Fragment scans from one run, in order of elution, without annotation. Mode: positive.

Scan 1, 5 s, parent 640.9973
top (60-100%): 602.0165
mid (5-25%): 328.9882, 524.1070, 531.9242, 539.9979, 603.0222

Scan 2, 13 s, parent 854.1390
top (60-100%): 644.0031
mid (5-25%): 158.9634, 226.9501, 645.0027
low (0-5%): 90.9770, 200.9503, 288.9201, 362.9256, 646.0050

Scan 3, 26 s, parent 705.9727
top (60-100%): 644.0038
high (25-60%): 602.0179, 705.9713
mid (5-25%): 84.9108, 226.9500, 540.9653, 541.9470, 582.0091, 603.0280, 622.0170, 623.0084, 645.0163, 685.9656

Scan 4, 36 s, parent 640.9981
top (60-100%): 602.0165
mid (5-25%): 415.9704, 622.0348, 637.9663

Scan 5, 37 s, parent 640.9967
top (60-100%): 602.0143
mid (5-25%): 582.0146, 603.0099, 622.0274

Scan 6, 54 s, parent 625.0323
top (60-100%): 622.0229
mid (5-25%): 540.0007, 623.0262
low (0-5%): 393.9673, 455.9844, 475.9886, 477.9850, 558.0132

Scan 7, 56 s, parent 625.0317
top (60-100%): 622.0230
mid (5-25%): 540.0007, 623.0261
low (0-5%): 393.9680, 455.9841, 475.9899, 477.9857, 541.0023, 558.0110

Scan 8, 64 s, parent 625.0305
top (60-100%): 622.0230
mid (5-25%): 540.0008, 623.0255
low (0-5%): 393.9675, 475.9893, 477.9848, 558.0120

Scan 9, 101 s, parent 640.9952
top (60-100%): 602.0212
mid (5-25%): 417.0311, 582.0131, 603.0117, 617.9606, 640.9925

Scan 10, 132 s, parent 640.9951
top (60-100%): 602.0176
high (25-60%): 144.0477
mid (5-25%): 509.5945, 517.9827, 582.0280

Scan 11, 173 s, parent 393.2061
top (60-100%): 393.2067
mid (5-25%): 131.0009, 149.0216, 327.1918, 345.2293
low (0-5%): 226.9547

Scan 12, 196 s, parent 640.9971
top (60-100%): 602.0132
mid (5-25%): 517.9961, 562.0000, 582.0058, 622.0118, 641.0023

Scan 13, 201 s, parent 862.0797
top (60-100%): 241.0670
mid (5-25%): 181.0455, 242.0695, 622.0210, 644.0040
low (0-5%): 182.0505, 239.0860, 645.0123

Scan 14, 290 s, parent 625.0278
top (60-100%): 622.0233
mid (5-25%): 540.0014, 623.0264
low (0-5%): 393.9668, 475.9901, 477.9849, 558.0112

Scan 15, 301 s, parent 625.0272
top (60-100%): 622.0234
mid (5-25%): 540.0019, 623.0258
low (0-5%): 393.9671, 475.9891, 477.9859, 558.0126

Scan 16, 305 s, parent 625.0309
top (60-100%): 622.0228
mid (5-25%): 540.0007, 623.0261
low (0-5%): 393.9679, 475.9897, 477.9847, 558.0112

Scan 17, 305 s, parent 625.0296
top (60-100%): 622.0233
mid (5-25%): 540.0013, 623.0262
low (0-5%): 393.9676, 475.9895, 477.9848, 558.0114

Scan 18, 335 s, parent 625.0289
top (60-100%): 622.0226
mid (5-25%): 540.0010, 623.0259
low (0-5%): 393.9672, 455.9835, 475.9889, 477.9850, 558.0121

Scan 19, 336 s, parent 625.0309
top (60-100%): 622.0233
mid (5-25%): 540.0012, 623.0258
low (0-5%): 393.9677, 455.9840, 475.9887, 477.9850, 558.0110

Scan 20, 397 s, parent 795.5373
top (60-100%): 795.5407
low (0-5%): 622.0176, 705.9805

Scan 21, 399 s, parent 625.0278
top (60-100%): 622.0229
mid (5-25%): 540.0012, 623.0265
low (0-5%): 393.9670, 455.9836, 475.9897, 477.9839, 558.0118

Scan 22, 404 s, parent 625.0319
top (60-100%): 622.0232
mid (5-25%): 540.0009, 623.0261
low (0-5%): 475.9890, 477.9851, 558.0120

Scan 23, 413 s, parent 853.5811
top (60-100%): 853.5778
mid (5-25%): 644.0097
low (0-5%): 645.0042

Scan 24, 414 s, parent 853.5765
top (60-100%): 853.5798
mid (5-25%): 644.0083
low (0-5%): 304.9070

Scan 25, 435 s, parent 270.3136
top (60-100%): 270.3122
high (25-60%): 186.2215
mid (5-25%): 114.0643, 158.9269, 160.0678, 171.1897, 187.2223
low (0-5%): 226.2512

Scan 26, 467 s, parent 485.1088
top (60-100%): 485.1072

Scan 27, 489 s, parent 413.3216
top (60-100%): 413.3217
mid (5-25%): 119.0846, 295.1942, 331.2165

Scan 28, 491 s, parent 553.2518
top (60-100%): 553.2490
mid (5-25%): 550.6096
low (0-5%): 90.9753, 437.1978, 551.6401

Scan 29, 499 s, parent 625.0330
top (60-100%): 622.0230
mid (5-25%): 540.0019, 623.0265
low (0-5%): 393.9689, 455.9848, 475.9897, 477.9838, 558.0112

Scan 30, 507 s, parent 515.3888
top (60-100%): 515.3843
mid (5-25%): 128.9497, 170.0271, 512.5028, 513.5075

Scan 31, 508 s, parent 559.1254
top (60-100%): 559.1259
low (0-5%): 203.0340, 223.0610, 285.0040, 301.0505, 343.0209, 356.0625

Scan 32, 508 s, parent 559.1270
top (60-100%): 559.1255
low (0-5%): 128.9524, 200.9471, 223.0636

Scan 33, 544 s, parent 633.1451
top (60-100%): 633.1428
low (0-5%): 182.0511, 184.8858, 216.9199, 242.8439, 284.8126, 299.0602, 300.0581, 355.0685, 356.0589, 357.0667, 359.0297, 437.1914, 630.5128, 631.5000

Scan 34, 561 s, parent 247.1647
top (60-100%): 124.0859
high (25-60%): 148.0848
mid (5-25%): 107.0585, 108.0623, 125.0876, 132.0532, 135.9691, 149.0853, 154.0703, 165.1125
low (0-5%): 66.0342

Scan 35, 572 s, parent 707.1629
top (60-100%): 707.1617
low (0-5%): 184.8902, 225.0580, 227.0414, 282.0479, 284.8120, 285.0091, 285.8152, 299.0660, 353.2647, 355.0686, 356.0653, 357.0681, 358.0694, 360.0294, 361.0318, 430.0843, 431.0852

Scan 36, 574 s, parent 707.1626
top (60-100%): 707.1635
low (0-5%): 107.9655, 190.8991, 223.0652, 225.0414, 226.9502, 242.8434, 284.8118, 285.0081, 299.0667, 300.0556, 343.2292, 355.0667, 356.0699, 357.0654, 361.0212, 431.0810, 505.6690

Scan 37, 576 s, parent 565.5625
top (60-100%): 282.2780, 310.3094
high (25-60%): 281.2936, 299.3021
mid (5-25%): 184.8883, 283.2777, 300.3059, 309.3229, 311.3119, 327.3318, 565.5599
low (0-5%): 158.9628, 190.9019, 216.9204, 268.8118, 284.2959, 284.8100, 545.3551

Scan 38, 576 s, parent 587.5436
top (60-100%): 587.5413
mid (5-25%): 184.8870, 558.0159, 586.0413
low (0-5%): 99.0435, 190.8965, 226.9470, 242.8436, 284.8103, 331.9526, 346.7950, 495.9987

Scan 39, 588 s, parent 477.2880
top (60-100%): 253.0410, 309.1025, 365.1675
high (25-60%): 254.0451, 461.2560
mid (5-25%): 147.1156, 293.0719, 310.1067, 311.1111, 327.1105, 349.1322, 363.1634, 366.1672, 405.2016, 462.2582, 463.2626, 474.3484, 475.2450

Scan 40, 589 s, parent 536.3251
top (60-100%): 253.0403, 282.2773, 309.1026, 365.1655
high (25-60%): 366.1662, 499.2710
mid (5-25%): 271.0509, 281.2941, 283.2813, 284.8130, 299.3017, 310.1069, 327.1104, 336.7966, 363.7828, 383.1736, 421.2286, 453.7821

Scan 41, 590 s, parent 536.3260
top (60-100%): 282.2780
high (25-60%): 253.0397, 309.1030, 365.1648, 499.2702
mid (5-25%): 184.8883, 281.2940, 283.2827, 284.8118, 299.3033, 310.1043, 318.7895, 355.0675, 363.7861, 381.7919, 426.7990, 453.7799, 533.3292

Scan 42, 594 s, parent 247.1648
top (60-100%): 124.0859
high (25-60%): 148.0867
mid (5-25%): 107.0631, 120.0806, 125.0879, 145.9662, 154.0754, 165.1161, 189.1150, 204.8619, 212.8787, 230.8868, 231.8683
low (0-5%): 137.0826

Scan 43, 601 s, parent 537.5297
top (60-100%): 282.2786
mid (5-25%): 184.8878, 253.0374, 281.2925, 283.2816, 284.8112, 299.3026, 300.3068, 309.1012, 318.7877, 336.8025, 363.7842, 365.1638, 381.8005, 426.7915, 453.7823, 489.8006, 499.2672

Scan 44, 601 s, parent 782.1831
top (60-100%): 782.1815
mid (5-25%): 356.0684, 357.0665
low (0-5%): 225.0639, 284.8116, 298.0846, 299.0573, 300.0692, 301.0589, 355.0669, 358.0731, 360.0277, 361.0269, 372.0994, 374.0923, 375.0953, 429.0872, 779.5090

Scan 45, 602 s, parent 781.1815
top (60-100%): 781.1823
mid (5-25%): 299.0610, 355.0677, 356.0667, 357.0681
low (0-5%): 223.0621, 285.0115, 300.0580, 301.0572, 341.0161, 358.0651, 359.0288, 360.0285, 361.0240, 372.0966, 373.0919, 429.0835, 431.0816

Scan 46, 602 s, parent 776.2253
top (60-100%): 355.0676
high (25-60%): 299.0590, 371.0968
mid (5-25%): 223.0631, 225.0424, 266.9951, 281.0514, 285.0071, 300.0613, 341.0140, 356.0667, 357.0659, 359.0270, 360.0320, 372.0985, 373.0901, 429.0840, 445.1176

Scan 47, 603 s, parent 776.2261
top (60-100%): 355.0670
high (25-60%): 281.0485, 285.0078, 299.0595, 356.0690, 359.0288, 371.1001
mid (5-25%): 149.0463, 223.0611, 225.0386, 266.9979, 300.0632, 301.0570, 341.0163, 357.0645, 373.0931, 429.0880, 445.1212

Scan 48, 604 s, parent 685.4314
top (60-100%): 685.4293
high (25-60%): 190.8999
mid (5-25%): 180.8809, 233.1239, 249.1129, 295.1515, 302.8196, 311.1267, 330.8450, 353.2590, 437.1907, 683.3381, 683.4263, 683.5468, 683.6322

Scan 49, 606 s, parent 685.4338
top (60-100%): 685.4302
mid (5-25%): 107.9654, 190.9005, 211.1419, 284.8162, 683.4380
low (0-5%): 193.0473, 209.0779, 351.1349, 353.2633, 375.1506, 437.1890, 519.2634

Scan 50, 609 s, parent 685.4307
top (60-100%): 685.4303
low (0-5%): 107.9659, 181.0863, 190.9073, 193.0827, 204.0591, 285.0170, 293.1288, 310.3068, 437.1851, 497.3981, 683.4249

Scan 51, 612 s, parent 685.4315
top (60-100%): 685.4295
mid (5-25%): 190.9009, 437.1949
low (0-5%): 300.0578, 423.2341, 519.2494, 579.8022, 683.3403, 683.4258, 683.5104

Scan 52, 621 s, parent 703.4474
top (60-100%): 703.4439
mid (5-25%): 223.0614, 299.0582, 355.0666, 359.0312, 371.0929, 437.1969, 701.4288, 701.5395
low (0-5%): 73.0451, 115.0756, 197.0786, 281.0579, 285.0113, 295.1164, 357.0703, 433.0159, 613.5522

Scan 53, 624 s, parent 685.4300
top (60-100%): 685.4280
mid (5-25%): 123.0406, 137.0523, 139.0368, 190.8977, 211.1394, 233.1166, 237.1044, 249.1134, 683.4445
low (0-5%): 369.1903

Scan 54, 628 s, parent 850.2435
top (60-100%): 355.0671
high (25-60%): 299.0595, 356.0673, 359.0261, 371.0984
mid (5-25%): 223.0622, 281.0492, 285.0081, 297.0801, 300.0599, 341.0154, 357.0644, 360.0277, 372.0984, 373.0936, 429.0844, 430.0854, 445.1156

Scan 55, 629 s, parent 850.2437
top (60-100%): 355.0670
high (25-60%): 299.0594, 356.0676, 371.0991
mid (5-25%): 167.0553, 223.0623, 281.0479, 285.0076, 297.0815, 300.0583, 341.0150, 357.0648, 359.0257, 360.0256, 372.0994, 429.0850, 430.0850, 445.1169

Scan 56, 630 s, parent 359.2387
top (60-100%): 359.2383
mid (5-25%): 115.9622, 117.9548, 190.9009, 209.0854
low (0-5%): 124.0442, 197.0778, 207.1022

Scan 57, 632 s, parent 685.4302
top (60-100%): 685.4290
mid (5-25%): 119.0853, 123.0409, 211.1425, 351.1800, 683.4185
low (0-5%): 211.0898, 223.0961, 278.9854, 348.9671, 389.0435, 395.2716, 683.2679

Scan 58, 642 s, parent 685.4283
top (60-100%): 685.4319
mid (5-25%): 123.0423, 137.0947, 251.1255, 683.4261, 683.5354
low (0-5%): 437.1854, 528.9922

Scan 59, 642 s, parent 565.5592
top (60-100%): 282.2778, 310.3073
mid (5-25%): 281.2957, 283.2791, 299.3012, 309.3247, 311.3134, 327.3342, 328.3366, 563.3752, 565.5615
low (0-5%): 123.0432, 181.0835, 197.0786, 269.1314, 300.3046, 337.1634, 562.4001

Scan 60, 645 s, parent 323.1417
top (60-100%): 215.8883, 233.8975
high (25-60%): 115.9635, 116.9717, 192.8718, 210.8837, 220.8668, 228.8938, 238.8779, 243.8848, 251.9062, 261.8918
mid (5-25%): 126.9674, 133.9726, 202.8648, 230.8642, 256.8855, 323.1451

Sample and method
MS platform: maXis
Run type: blank
Method: C18 RP-UHPLC, Bruker maXis Impact
Study: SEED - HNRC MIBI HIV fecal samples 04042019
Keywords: CMI, SEED, HIV, fecal, Human
